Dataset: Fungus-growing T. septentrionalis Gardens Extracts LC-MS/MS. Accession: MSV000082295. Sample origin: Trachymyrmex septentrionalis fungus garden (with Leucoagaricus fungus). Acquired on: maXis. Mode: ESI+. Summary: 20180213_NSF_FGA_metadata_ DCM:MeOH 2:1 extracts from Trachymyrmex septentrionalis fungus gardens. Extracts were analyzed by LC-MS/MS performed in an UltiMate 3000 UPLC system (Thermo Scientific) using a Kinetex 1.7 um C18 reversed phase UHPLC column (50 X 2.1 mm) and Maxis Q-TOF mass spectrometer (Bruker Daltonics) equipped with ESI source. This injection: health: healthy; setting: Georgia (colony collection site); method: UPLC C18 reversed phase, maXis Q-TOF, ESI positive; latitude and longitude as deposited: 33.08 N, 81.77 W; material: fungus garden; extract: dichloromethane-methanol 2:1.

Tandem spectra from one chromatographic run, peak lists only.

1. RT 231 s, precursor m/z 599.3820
124.0758 [4065]
133.0905 [10000]
135.0710 [1561]
175.0844 [1676]
177.1071 [2793]
178.1146 [1406]
195.1249 [1060]
221.1156 [1445]
238.1615 [1561]
238.8739 [1406]
265.1579 [1329]
265.1855 [1599]
287.1793 [1387]
329.0248 [1272]
348.2296 [2081]
354.1742 [1542]
393.0691 [1041]
426.0453 [1041]
432.2195 [1156]
459.1467 [1041]
460.7624 [1292]
463.0105 [1060]
480.8997 [1021]
484.4460 [1176]
501.0016 [1292]
542.3049 [1965]
557.2172 [1349]
597.2139 [1465]

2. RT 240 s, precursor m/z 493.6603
102.0704 [1505]
133.0897 [10000]
135.0992 [1245]
144.0861 [1821]
152.9663 [1785]
166.1002 [1320]
174.8856 [1543]
177.1162 [1525]
178.1263 [1320]
221.1390 [1599]
238.1716 [2194]
249.0613 [1263]
253.9858 [1877]
283.1675 [1525]
287.1401 [1338]
309.1929 [1060]
331.1022 [1060]
349.2158 [1060]
350.1856 [1041]
383.6943 [1190]
397.7882 [1692]
399.0134 [1097]
402.1783 [1022]
416.6991 [1525]
432.8885 [1022]
435.2271 [1022]
468.7163 [1078]
491.2424 [1431]

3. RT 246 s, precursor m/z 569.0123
133.0786 [4761]
144.0730 [3367]
155.0836 [1003]
156.9423 [1003]
177.0717 [1021]
177.1019 [10000]
188.0898 [1921]
199.1209 [2211]
201.0710 [1140]
218.1235 [1649]
265.1664 [1190]
284.1628 [1157]
307.1905 [850]
309.1800 [952]
346.0399 [1394]
347.1997 [1259]
393.1999 [1377]
405.9484 [1683]
419.2093 [1003]
424.7313 [1140]
444.8983 [1310]
451.0763 [748]
452.9954 [1140]
460.2655 [986]
473.1420 [782]
502.9926 [1088]
526.1205 [936]
526.2714 [1241]

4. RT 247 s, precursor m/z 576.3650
115.0667 [1595]
125.0859 [1758]
133.0832 [3455]
134.0835 [1455]
147.0735 [2222]
155.1053 [2222]
166.0729 [1879]
177.1119 [10000]
178.1411 [1616]
199.1288 [2888]
215.0671 [1959]
219.1289 [1536]
261.1702 [1071]
283.1552 [1414]
292.8937 [990]
314.1145 [1111]
383.0344 [990]
394.1913 [1192]
416.0114 [1475]
429.2162 [1818]
431.2551 [1132]
439.9719 [1172]
444.1711 [1595]
450.1094 [1152]
492.8162 [1212]
505.2885 [1333]
531.0821 [1656]
555.6312 [1959]

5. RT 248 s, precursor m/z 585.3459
102.0666 [1816]
131.0708 [1616]
133.0888 [6465]
134.0972 [1851]
144.0861 [1500]
163.9455 [1100]
166.0817 [1183]
171.1117 [1367]
175.0944 [1350]
177.1051 [10000]
188.9082 [2367]
190.1205 [1516]
199.1069 [2467]
210.1139 [1600]
221.1449 [3018]
231.1205 [1417]
268.8567 [1083]
313.1954 [1250]
328.2258 [1600]
437.1993 [1650]
437.2305 [1450]
445.1829 [1450]
527.9987 [1300]
533.2874 [1400]
549.7892 [1100]
558.0083 [2900]
559.0023 [1583]
582.3337 [2034]

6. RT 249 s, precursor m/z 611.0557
133.0771 [10000]
134.0775 [2925]
155.0900 [1956]
166.0842 [1837]
175.0866 [1887]
177.1082 [6650]
178.1131 [1887]
189.0385 [1514]
199.1160 [1344]
219.1120 [1174]
221.1371 [2788]
232.1044 [1786]
265.1578 [1565]
325.0988 [1411]
328.0158 [1752]
353.1955 [1531]
367.0090 [1224]
389.8738 [1428]
393.1987 [1479]
442.1172 [1241]
444.8427 [1735]
456.8348 [1462]
460.2945 [1632]
488.6510 [1241]
488.7392 [1259]
548.9803 [1224]
568.9395 [1140]
578.2850 [1157]

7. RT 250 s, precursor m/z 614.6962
124.0634 [1577]
124.0837 [1641]
133.0924 [10000]
144.0884 [1199]
166.0687 [1577]
168.0955 [1436]
177.1088 [2083]
216.9184 [1309]
221.1257 [2366]
221.1658 [1104]
232.1000 [1372]
242.1127 [1183]
254.1162 [1294]
262.1259 [1183]
265.1673 [1151]
278.9153 [1735]
293.1918 [1656]
309.1934 [1294]
349.1263 [1577]
349.2402 [1151]
358.1342 [1246]
380.8103 [1183]
424.2256 [1545]
441.2314 [1340]
547.3015 [1814]
549.2859 [1641]
551.2206 [1136]
571.1378 [1372]

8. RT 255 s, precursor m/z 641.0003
133.0897 [2057]
177.1030 [2871]
179.0569 [1531]
199.1169 [1603]
205.0003 [1627]
264.0773 [2321]
278.8441 [1937]
306.9142 [1483]
310.1500 [1268]
329.9362 [1890]
340.0089 [1316]
399.7797 [1459]
431.0840 [1244]
449.8970 [1937]
453.9929 [1914]
476.9162 [1388]
492.9233 [1316]
497.9554 [2034]
498.9440 [1316]
517.9738 [1483]
542.0883 [1603]
569.3311 [1531]
582.0159 [1339]
601.9500 [1483]
602.0405 [10000]
602.9860 [1722]
622.0403 [1555]
637.9438 [1316]

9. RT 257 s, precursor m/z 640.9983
178.8671 [2561]
252.0480 [1821]
310.9494 [1420]
311.0590 [1636]
342.0067 [1945]
356.9561 [1729]
367.0198 [2407]
371.0214 [1759]
375.6877 [3057]
401.0890 [2407]
411.1567 [2407]
413.0237 [2161]
455.9771 [1296]
457.1435 [1605]
483.0107 [1357]
496.8664 [2068]
517.9775 [1543]
524.0051 [2191]
528.9912 [2377]
538.0490 [1357]
579.0530 [1698]
601.9168 [3425]
601.9962 [10000]
602.0474 [5342]
603.0301 [5464]
603.0831 [1420]
624.1402 [1235]
637.9547 [3518]

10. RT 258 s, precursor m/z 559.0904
102.0632 [1455]
117.0868 [3057]
124.9813 [1583]
133.0818 [10000]
134.0786 [1603]
175.0896 [2837]
177.1115 [6279]
178.1184 [1603]
188.1039 [2173]
199.1120 [1768]
218.0788 [1528]
221.1293 [1749]
224.1252 [1473]
224.1513 [1271]
262.1249 [1639]
285.1807 [1658]
287.1423 [1860]
327.2139 [1271]
334.9976 [1400]
355.0000 [1271]
371.2015 [1271]
373.0112 [2247]
385.9507 [1344]
439.2035 [1344]
474.1853 [1252]
484.1140 [1252]
533.1442 [1271]
556.2960 [1418]

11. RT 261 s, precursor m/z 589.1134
102.0606 [1989]
111.0694 [3938]
113.0606 [1890]
117.0887 [1614]
124.0732 [1555]
133.0875 [10000]
134.0735 [3643]
146.1024 [3582]
152.0635 [1476]
166.0785 [1831]
175.1308 [1614]
177.1151 [4448]
198.8379 [1437]
221.1494 [1594]
265.1675 [1536]
279.9811 [2343]
315.1768 [2893]
320.0873 [2185]
383.0814 [1674]
385.9924 [1654]
425.1701 [1693]
437.2552 [1909]
439.2463 [1437]
512.7924 [1654]
527.3036 [1456]
535.2061 [1437]
558.0558 [1633]
561.2627 [1417]

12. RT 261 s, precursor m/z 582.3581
117.0911 [1471]
124.0856 [1685]
133.0855 [10000]
133.1104 [2452]
134.0898 [1813]
144.0802 [2025]
146.0939 [2751]
159.1058 [1322]
160.0950 [2430]
161.0385 [2729]
177.1139 [2388]
217.0597 [1705]
265.1510 [1428]
287.1382 [1748]
297.1442 [1237]
298.9984 [1172]
310.8960 [1109]
349.1830 [1279]
395.0026 [1599]
412.8242 [1471]
413.9961 [1536]
474.1069 [1450]
476.2964 [1770]
481.2155 [1578]
481.2409 [1343]
525.3096 [1151]
559.2983 [1172]
569.3300 [1151]

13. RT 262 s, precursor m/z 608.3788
102.0718 [3267]
124.0732 [2325]
133.0699 [2173]
133.0919 [10000]
134.0954 [2917]
135.1196 [1322]
155.0979 [1475]
164.9893 [1383]
166.1085 [1642]
175.1073 [1505]
177.1115 [4331]
178.0018 [1809]
188.1027 [1869]
214.0577 [1550]
221.1370 [2705]
232.1245 [1475]
276.1559 [1398]
283.1955 [1642]
310.1932 [1307]
313.2797 [1292]
328.1378 [1398]
349.1800 [1520]
384.1537 [1216]
398.2695 [1261]
474.3106 [1246]
493.0859 [1307]
525.2887 [1718]
572.3139 [1687]

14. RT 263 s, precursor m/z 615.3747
102.0639 [1566]
124.0767 [1893]
129.0479 [1389]
131.0656 [1785]
133.0836 [10000]
134.0909 [1158]
146.0943 [2479]
159.1037 [4006]
166.0998 [1376]
175.0908 [2739]
177.1074 [5488]
188.0964 [1539]
199.1333 [1131]
218.0976 [1404]
221.1450 [1254]
239.1514 [1158]
241.1119 [1349]
254.1383 [1812]
265.1723 [1213]
279.0752 [1090]
353.2167 [1254]
419.2026 [1158]
421.9611 [1307]
525.3033 [1131]
526.6096 [1158]
548.3526 [1880]
579.3149 [1185]
582.4803 [1322]

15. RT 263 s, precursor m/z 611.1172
102.0688 [10000]
113.0505 [1453]
124.0687 [1942]
124.0860 [1520]
131.0733 [2162]
133.0859 [8970]
143.9957 [1588]
146.0810 [1638]
170.0234 [1571]
177.1143 [8159]
194.1344 [1453]
195.1286 [1942]
196.0901 [3276]
199.1120 [1722]
210.1239 [1942]
221.1202 [2651]
221.1476 [2347]
239.1476 [3108]
243.1201 [1537]
283.1801 [2010]
305.8279 [1638]
394.0684 [2061]
439.2319 [1554]
458.1398 [1740]
489.3859 [1537]
518.6216 [2314]
535.0108 [1605]
595.8282 [1638]

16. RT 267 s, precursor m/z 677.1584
102.0714 [1373]
115.0783 [990]
133.0863 [10000]
134.0797 [741]
144.0795 [1385]
146.0910 [1209]
155.1032 [717]
159.1028 [784]
166.0945 [869]
168.1087 [996]
177.1120 [4539]
178.1151 [1689]
188.0993 [833]
196.0788 [741]
199.1283 [887]
201.1104 [632]
203.1264 [948]
218.1131 [826]
221.1384 [2595]
254.1438 [820]
265.1724 [638]
280.1640 [644]
353.2222 [699]
497.9732 [614]
595.3385 [681]
602.0237 [954]
618.2981 [790]
647.3112 [614]

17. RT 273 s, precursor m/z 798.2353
113.0527 [1042]
117.0864 [902]
124.0749 [1720]
131.0696 [1084]
133.0867 [10000]
146.0932 [594]
168.1104 [1028]
177.1100 [3833]
178.1145 [609]
179.0344 [1168]
179.1202 [958]
189.0456 [615]
190.1283 [651]
210.1134 [728]
212.1279 [685]
221.1416 [1525]
259.0838 [874]
267.1413 [671]
276.1534 [881]
290.1681 [651]
298.1830 [1056]
301.0806 [881]
309.1784 [637]
393.1835 [692]
394.9842 [664]
441.3525 [651]
661.3187 [602]
695.7423 [671]

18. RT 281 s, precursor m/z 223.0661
115.0021 [2245]
148.9992 [1185]
155.0952 [2183]
166.9870 [1747]
176.0472 [1705]
180.9986 [1663]
183.0585 [1642]
191.0042 [5698]
196.9684 [1310]
198.0170 [1434]
207.0296 [10000]
208.0359 [1227]
208.9906 [1726]
209.0130 [4158]

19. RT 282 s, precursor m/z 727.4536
102.0711 [1178]
113.0625 [1214]
115.0676 [1262]
133.0654 [1287]
133.0860 [10000]
134.0848 [2452]
146.0958 [1875]
168.1016 [1238]
176.9510 [1346]
177.0764 [1094]
177.1083 [4832]
199.0972 [1466]
199.1267 [2476]
206.1221 [1082]
221.1350 [1899]
223.1152 [1118]
232.1483 [1058]
260.8861 [1587]
265.1675 [1538]
323.1971 [1587]
327.1973 [1142]
358.8770 [1382]
416.2216 [1118]
469.5548 [1046]
481.2538 [1094]
503.2867 [1010]
567.2352 [1082]
618.2024 [1070]

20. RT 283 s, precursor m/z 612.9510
102.0504 [1458]
102.0636 [1693]
111.0833 [1472]
124.0729 [1945]
124.0847 [2209]
131.0641 [2076]
133.0878 [10000]
165.0729 [1561]
166.1000 [1399]
175.0910 [3210]
177.0834 [1649]
177.1134 [5923]
188.0977 [1989]
221.1439 [1267]
231.1068 [1443]
232.1479 [1591]
233.0659 [1311]
258.9484 [1414]
277.0988 [1384]
294.9045 [1208]
323.2095 [1296]
353.2043 [1914]
471.6754 [1472]
481.2899 [1237]
504.7581 [1282]
517.0724 [1370]
551.2912 [1252]
572.3033 [1826]

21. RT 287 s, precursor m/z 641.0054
102.0652 [2954]
133.0836 [3210]
174.9418 [1256]
243.1403 [1884]
246.9021 [1534]
249.1524 [1675]
278.8593 [1581]
299.0916 [1675]
327.8317 [1744]
328.1571 [1232]
355.9350 [1302]
366.0372 [1256]
371.1884 [1349]
393.1902 [1675]
411.3396 [2395]
430.2191 [1418]
438.2034 [1581]
447.8010 [1814]
456.9534 [1605]
458.7557 [1395]
531.6553 [2047]
536.9971 [1628]
540.0383 [1302]
583.0129 [2769]
602.0018 [10000]
602.1179 [1442]
602.1697 [1675]
623.1451 [1884]

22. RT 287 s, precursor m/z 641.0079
99.9970 [1581]
124.0997 [2874]
125.0654 [1915]
133.0937 [1848]
142.9364 [2183]
177.1225 [2717]
218.0318 [1670]
226.9745 [2361]
280.9990 [2783]
333.1037 [2316]
344.0763 [1871]
377.9919 [1759]
393.1458 [1715]
413.3112 [1648]
455.9468 [2272]
460.2382 [1804]
505.1254 [1848]
547.2952 [2227]
580.2278 [1782]
582.0530 [2004]
601.9348 [3743]
601.9879 [5947]
602.0329 [10000]
602.9381 [1693]
602.9973 [2050]
603.0505 [3052]
616.5098 [1782]
619.9572 [1626]

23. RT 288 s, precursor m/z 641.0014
132.8376 [2327]
197.0145 [2013]
221.1309 [1792]
229.0950 [2390]
234.1453 [2578]
252.9868 [3428]
253.0194 [2798]
288.0961 [2422]
314.1122 [2546]
326.0934 [2139]
370.9638 [2296]
403.1909 [2296]
424.6554 [3081]
446.9299 [2327]
456.0029 [2296]
501.1076 [1792]
523.2328 [2201]
537.9724 [2013]
539.0013 [2642]
544.9882 [2705]
547.2631 [2043]
555.2773 [2390]
558.8719 [2170]
582.0050 [2107]
602.0613 [10000]
602.1810 [2139]
603.0023 [1855]
604.0245 [2546]

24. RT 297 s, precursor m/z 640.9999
127.0705 [994]
133.0894 [1946]
166.0997 [1694]
168.1043 [1246]
177.1130 [787]
191.9564 [1005]
212.0409 [1333]
278.0852 [765]
284.1348 [831]
289.9697 [940]
331.0079 [918]
331.1688 [1432]
333.0309 [699]
409.9310 [798]
451.1450 [776]
453.1765 [710]
455.1630 [929]
494.9160 [798]
518.1034 [820]
540.0018 [1093]
577.0576 [732]
580.2516 [732]
580.3912 [973]
582.0173 [1257]
601.9658 [864]
602.0240 [10000]
618.0148 [1158]
630.9763 [951]

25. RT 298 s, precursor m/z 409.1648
105.0301 [1124]
160.1126 [932]
178.8526 [1099]
179.1903 [1073]
188.1073 [932]
224.1290 [1136]
227.1928 [1239]
290.7718 [613]
311.0317 [1111]
311.1529 [651]
321.1055 [843]
363.1885 [345]
365.0278 [1251]
389.2064 [779]
407.3732 [613]
409.1668 [10000]

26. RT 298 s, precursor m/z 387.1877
99.0494 [1013]
103.0557 [773]
105.0723 [10000]
106.0764 [806]
113.0446 [654]
163.0470 [676]
225.0412 [719]
249.1156 [599]
301.0980 [599]
327.1474 [1035]
330.2099 [577]
369.2271 [806]
370.1128 [577]
371.9696 [479]

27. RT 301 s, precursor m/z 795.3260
116.9398 [1353]
133.0540 [1334]
144.0650 [1388]
208.8477 [1388]
275.0152 [1477]
286.0873 [1531]
409.1463 [10000]
410.1471 [2189]
412.1541 [1139]
419.1039 [1085]
432.7960 [1032]
455.1315 [1032]
557.7157 [1139]
597.6928 [1085]
607.1676 [1334]
619.7748 [1263]
637.6298 [1050]
648.0334 [1139]
652.8409 [1210]
658.9930 [1050]
689.9154 [1531]
709.9324 [1139]
711.4026 [1157]
714.0034 [1637]
715.1101 [1548]
720.9532 [1655]
733.8909 [1459]
793.0343 [1637]

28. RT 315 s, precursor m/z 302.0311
106.0744 [1804]
107.0329 [1316]
107.0509 [2212]
121.0169 [2130]
134.9797 [1017]
135.0421 [6187]
159.1137 [1004]
163.0035 [1411]
167.9515 [1302]
167.9957 [10000]
168.9848 [1384]
169.9941 [1926]
170.9650 [923]
173.1425 [1493]
176.1134 [1180]
181.0694 [1194]
217.8577 [950]
223.0491 [1248]
224.0430 [1017]
228.1257 [869]
239.2046 [1045]
255.2155 [1438]
256.0281 [2754]
257.1031 [1859]
258.0177 [787]
258.1237 [1072]
259.0132 [923]
281.2406 [923]

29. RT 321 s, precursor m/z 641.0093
139.0817 [2065]
162.9120 [1857]
222.1378 [1917]
225.0210 [2096]
269.9715 [2306]
279.1400 [2246]
283.0802 [2185]
297.0919 [3384]
300.9774 [2485]
301.1494 [2065]
308.1108 [2576]
392.0620 [1857]
401.1040 [2006]
432.9516 [2544]
454.0002 [2515]
455.9799 [2156]
469.1702 [2006]
472.7854 [2096]
517.9142 [2395]
534.8268 [1976]
540.0955 [2335]
581.9971 [3533]
583.0433 [2065]
602.0092 [10000]
602.0767 [5029]
603.0565 [4072]
634.2126 [2426]
638.0214 [2395]

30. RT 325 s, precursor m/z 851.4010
155.0617 [444]
227.1343 [410]
437.1394 [7383]
437.2010 [10000]
438.1453 [1732]
438.1686 [1859]
438.2092 [3792]
438.2672 [806]
438.2945 [780]
439.1367 [493]

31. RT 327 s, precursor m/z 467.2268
97.1039 [631]
112.9964 [406]
151.0031 [521]
152.8885 [307]
156.0867 [472]
160.9922 [340]
166.0453 [576]
193.0977 [565]
218.0650 [417]
219.0117 [428]
254.0274 [384]
254.1010 [433]
274.8621 [313]
297.1299 [208]
337.9842 [307]
354.8419 [296]
371.2587 [291]
414.2591 [318]
421.2658 [159]
467.2235 [10000]

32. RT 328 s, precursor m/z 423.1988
117.0647 [9911]
128.9954 [7668]
155.0907 [6452]
160.9369 [8695]
168.8505 [5331]
180.9392 [6823]
184.9001 [7105]
235.1029 [6546]
278.7973 [5331]
290.1173 [8226]
295.1700 [8414]
313.1898 [5518]
313.2135 [4021]
332.1945 [7668]
339.1374 [3458]
339.2110 [6265]
339.2373 [6452]
341.1433 [6734]
343.1038 [6823]
343.1485 [4580]
352.9714 [10000]
371.2625 [4955]
378.2303 [6452]

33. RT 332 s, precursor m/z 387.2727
119.0421 [529]
135.0677 [662]
176.9471 [414]
177.0542 [546]
179.0083 [612]
220.0701 [339]
256.1384 [405]
263.1264 [670]
306.7469 [372]
343.1555 [703]
387.2703 [10000]

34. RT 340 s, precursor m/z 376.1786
105.0371 [1769]
148.0255 [526]
149.0624 [10000]
150.0660 [2312]

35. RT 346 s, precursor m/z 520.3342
104.1081 [496]
124.9931 [648]
184.0270 [1285]
184.0750 [10000]
184.1273 [480]
185.0795 [1204]
186.0796 [464]
346.1273 [417]

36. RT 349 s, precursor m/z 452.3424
100.1104 [1225]
106.0666 [2581]
107.0657 [798]
132.0485 [527]
133.0430 [438]
148.0755 [433]
154.1213 [443]
161.1383 [490]
191.1462 [428]
203.1398 [1100]
268.1040 [1215]
269.1039 [459]
297.1870 [667]
344.1750 [568]
350.1762 [1272]
351.1993 [422]
352.7611 [516]
353.2490 [10000]
354.2516 [1699]
391.1656 [527]

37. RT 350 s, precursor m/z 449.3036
100.1171 [1665]
106.0647 [10000]
106.0931 [1342]
132.0438 [6758]
133.0408 [2124]
149.0765 [2174]
171.0765 [1180]
199.1237 [1838]
203.1621 [1031]
241.1289 [1714]
242.1316 [2808]
244.9365 [1056]
249.1512 [1081]
268.1122 [3428]
269.1110 [1454]
296.0860 [1118]
297.1917 [1230]
324.2001 [5479]
325.2154 [1888]
350.1814 [4485]
351.1893 [1218]
352.0772 [1019]
353.2606 [6362]
367.2178 [1490]
368.2335 [1404]
383.1435 [994]
411.0316 [1031]
449.2997 [1267]

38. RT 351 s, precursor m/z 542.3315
104.1005 [4207]
105.1140 [2019]
109.1028 [1439]
117.0767 [2075]
146.9869 [2280]
147.1344 [2299]
187.0904 [1309]
207.0497 [1533]
220.9799 [1177]
231.1048 [2168]
236.9951 [1309]
319.2039 [1177]
337.2097 [1327]
337.2855 [3328]
343.1132 [1290]
359.1337 [1103]
359.2629 [1121]
365.1386 [1383]
380.0244 [1421]
391.0464 [1365]
403.6525 [1888]
439.2202 [1103]
473.2060 [1252]
483.2517 [10000]
484.2257 [1066]
484.2737 [1700]
486.4899 [1121]
501.1326 [1271]

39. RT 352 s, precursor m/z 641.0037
199.0858 [1816]
277.2009 [3018]
316.2105 [1637]
324.8625 [1714]
329.2034 [1560]
332.1315 [1611]
333.2069 [2942]
335.2180 [1791]
339.3083 [3223]
353.0168 [1842]
381.2722 [2174]
406.8260 [1637]
444.1900 [1663]
458.2710 [1816]
473.2855 [1842]
478.0174 [2480]
481.1042 [2710]
524.1770 [1918]
525.0378 [1740]
539.9937 [2710]
595.3486 [1918]
602.0286 [10000]
602.0870 [2277]
603.0186 [2148]
626.3606 [1663]
631.1919 [1969]
638.3156 [1816]
639.3597 [1816]

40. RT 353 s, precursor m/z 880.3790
159.0687 [3985]
174.0912 [6622]
176.1389 [5604]
183.1128 [4390]
197.1350 [6957]
222.1231 [4865]
237.1517 [4324]
256.2738 [5403]
290.8921 [6686]
318.2132 [8107]
350.1324 [4390]
375.1977 [5673]
378.2321 [7025]
406.2027 [5066]
469.2206 [4661]
498.2821 [4189]
510.0487 [4796]
552.6017 [4865]
619.1187 [5604]
622.0117 [4459]
622.0430 [5811]
699.3597 [4189]
708.8644 [5000]
722.9994 [4525]
752.7650 [4730]
820.3587 [10000]
821.3631 [7969]
840.1276 [3985]

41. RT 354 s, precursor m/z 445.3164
101.0642 [701]
125.0887 [849]
131.0407 [632]
162.8862 [375]
168.0170 [750]
173.1056 [681]
175.9757 [424]
209.0813 [553]
215.0093 [641]
221.0963 [839]
231.1024 [533]
245.2086 [622]
284.0688 [533]
329.9972 [424]
357.0708 [533]
357.2365 [553]
359.1055 [839]
381.2746 [869]
401.2538 [711]
407.2220 [918]
419.2536 [612]
445.3097 [10000]

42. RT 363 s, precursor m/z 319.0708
126.0957 [548]
127.0592 [1260]
127.9959 [490]
128.0551 [2092]
133.0676 [485]
137.1285 [506]
145.0537 [1212]
146.0576 [432]
146.8873 [421]
147.0213 [479]
155.0608 [10000]
156.0481 [732]
156.0685 [1365]
156.1339 [532]
180.0978 [458]
198.9264 [485]
258.1648 [448]

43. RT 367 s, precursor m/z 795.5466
115.0422 [6022]
207.9886 [7096]
301.0437 [7742]
327.0230 [7528]
337.2780 [6562]
339.1921 [5376]
365.1347 [4730]
397.0803 [6129]
434.9319 [8067]
444.2552 [8388]
482.1007 [5483]
482.9919 [5699]
500.0957 [5270]
540.0138 [4947]
558.7077 [5053]
574.8403 [6775]
599.5025 [4840]
683.0236 [6449]
691.9220 [6129]
697.9716 [10000]
705.2027 [6449]
711.9369 [5593]
715.0244 [5483]
718.8947 [5270]
732.9391 [4840]
737.0680 [6669]
754.0953 [6236]
792.1998 [9461]

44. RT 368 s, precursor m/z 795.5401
165.0671 [1079]
174.1346 [1655]
180.8917 [547]
189.0803 [892]
250.1152 [1136]
256.9985 [1223]
313.2701 [863]
328.8279 [878]
385.1297 [1151]
441.1175 [748]
442.0922 [950]
454.9944 [648]
479.2046 [604]
521.1074 [792]
533.1118 [662]
565.4987 [1323]
591.9914 [676]
594.1179 [993]
661.0217 [964]
669.8259 [1353]
691.9111 [935]
706.0905 [1310]
711.9981 [1108]
713.9003 [748]
729.8851 [2086]
729.9630 [878]
777.3740 [604]
795.5361 [10000]

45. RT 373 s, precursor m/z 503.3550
95.0855 [633]
130.9316 [829]
148.9729 [633]
154.9664 [773]
199.9658 [549]
206.1482 [735]
213.1635 [810]
223.1293 [466]
223.9053 [643]
239.0944 [1443]
240.0978 [745]
251.1705 [512]
285.1046 [1219]
287.2831 [577]
305.0660 [745]
313.0013 [689]
333.1079 [624]
341.0378 [866]
351.0845 [689]
368.0776 [577]
385.1533 [680]
395.0914 [670]
408.0865 [754]
423.1138 [717]
435.1867 [493]
445.0266 [987]
487.1305 [615]
503.3556 [10000]

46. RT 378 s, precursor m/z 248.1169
123.0137 [2837]
139.0075 [3008]
140.0736 [4763]
149.0257 [2028]
149.0452 [2771]
155.0345 [2061]
159.0351 [2905]
167.0009 [7974]
173.0468 [3142]
175.0710 [2500]
176.1291 [1858]
185.0183 [10000]
185.1266 [3379]
185.9995 [2737]
193.0670 [3445]
203.0287 [6860]
221.0321 [3345]
222.0327 [912]

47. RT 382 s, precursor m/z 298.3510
116.0597 [682]
121.0973 [1214]
152.1320 [936]
156.1839 [1006]
158.1981 [1329]
173.1164 [601]
184.2132 [1295]
186.2063 [994]
187.1757 [901]
187.1921 [867]
187.2426 [1202]
210.1164 [913]
232.2217 [856]
255.1686 [705]
281.1825 [566]
296.1178 [601]
298.3525 [10000]

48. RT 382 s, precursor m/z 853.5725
140.0684 [8206]
173.1237 [8678]
175.1263 [10000]
196.1525 [6605]
208.1929 [4717]
210.9652 [6227]
234.1838 [6699]
245.2404 [6039]
256.9697 [6983]
317.0456 [8021]
334.8401 [5283]
335.2870 [6511]
366.8136 [6039]
479.2574 [5283]
480.2850 [6605]
483.1831 [7266]
503.3993 [6133]
514.1766 [8678]
521.2506 [5661]
533.2869 [6699]
604.5917 [4622]
660.1738 [5472]
691.3690 [6133]
732.0276 [5189]
775.6605 [5000]
834.4445 [4906]
837.5401 [9339]
851.6357 [7172]

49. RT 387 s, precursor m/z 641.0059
194.9282 [3672]
249.1832 [4873]
252.8776 [4177]
255.2374 [4558]
288.9816 [3608]
300.0919 [4495]
319.1765 [3545]
365.1293 [4050]
383.9861 [5947]
386.1072 [4050]
403.2105 [4558]
403.3000 [6772]
415.1462 [4050]
428.1138 [4495]
446.7181 [3796]
454.3043 [4114]
455.9833 [3672]
478.0454 [5127]
503.0175 [4368]
519.9972 [4810]
540.0103 [4558]
579.3148 [5127]
594.0267 [5571]
602.0319 [10000]
603.0413 [4431]
609.1738 [4937]
638.2575 [5000]
641.0078 [4304]

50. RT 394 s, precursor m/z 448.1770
104.0701 [730]
128.9486 [826]
152.0288 [1171]
157.0184 [1102]
161.1052 [923]
173.0893 [1102]
199.0971 [1556]
224.7630 [510]
232.0553 [937]
233.0506 [703]
234.1382 [909]
250.1135 [992]
299.1216 [909]
325.2167 [964]
337.1341 [812]
365.1374 [523]
383.1489 [1212]
386.2971 [1185]
387.1199 [812]
391.3892 [675]
404.1271 [1005]
404.1834 [10000]
405.1844 [2507]
405.2143 [1198]
406.1837 [675]
446.2613 [648]
446.3721 [675]
448.1803 [3113]

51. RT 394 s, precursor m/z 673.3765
101.0617 [1968]
111.0477 [2859]
127.0528 [891]
129.0624 [6831]
141.0862 [961]
155.0733 [3459]
156.0726 [1852]
165.0989 [1088]
166.8678 [984]
173.0781 [10000]
174.0905 [1065]
211.1359 [2107]
217.1090 [5381]
229.1432 [2686]
237.1543 [880]
248.1677 [1169]
255.1604 [3484]
256.1659 [2303]
285.1197 [926]
329.2273 [1180]
345.1671 [1400]
346.1749 [1030]
401.2256 [3716]
402.2230 [2257]
445.2464 [2153]
446.2616 [1042]
546.4891 [984]
574.2990 [1620]
